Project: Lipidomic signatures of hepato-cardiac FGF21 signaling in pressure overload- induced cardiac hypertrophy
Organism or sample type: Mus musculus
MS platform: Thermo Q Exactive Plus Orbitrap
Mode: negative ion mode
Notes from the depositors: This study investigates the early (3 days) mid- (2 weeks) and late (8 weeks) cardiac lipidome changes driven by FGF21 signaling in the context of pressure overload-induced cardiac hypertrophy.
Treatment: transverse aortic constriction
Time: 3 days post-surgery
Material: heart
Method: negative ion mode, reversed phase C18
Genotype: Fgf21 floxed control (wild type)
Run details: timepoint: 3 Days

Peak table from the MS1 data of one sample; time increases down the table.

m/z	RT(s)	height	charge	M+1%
319.0391	597	6.5e4	-	-
865.4532	598	1.7e5	1	47
339.0088	598	1.1e5	-	-
186.9978	598	9.8e4	-	-
794.5718	598	8.6e4	1	56
276.9917	598	7.6e4	-	-
305.0034	598	6.3e4	-	-
575.0531	598	6.3e4	-	-
340.8601	598	1.1e5	-	-
451.0393	598	9.1e4	-	-
238.9946	598	7.3e4	-	-
194.9878	599	9.4e4	-	-
342.8558	600	2.4e5	-	-
341.8580	600	2.0e5	-	-
291.0075	600	1.3e5	-	-
323.0139	600	1.3e5	-	-
343.8534	600	8.9e4	-	-
164.9957	600	7.5e4	-	-
467.0340	600	6.9e4	-	-
206.9720	600	6.5e4	-	-
804.5566	600	3.0e5	1	63
433.0120	600	8.9e4	-	-
245.0042	600	7.6e4	-	-
301.0120	600	7.5e4	-	-
185.0021	600	7.1e4	-	-
230.9880	600	6.7e4	-	-
377.0058	600	6.3e4	-	-
738.5370	601	8.0e4	-	-
307.0025	601	7.2e4	-	-
335.0142	601	6.7e4	-	-
563.0337	601	6.3e4	-	-
483.0456	602	6.9e4	-	-
287.0126	602	6.6e4	-	-
381.0003	602	6.6e4	-	-
240.9903	602	6.5e4	-	-
387.0099	602	6.3e4	-	-
162.9976	602	8.1e4	-	-
341.0044	603	1.3e5	-	-
459.0280	603	6.3e4	-	-
216.9924	604	6.8e4	-	-
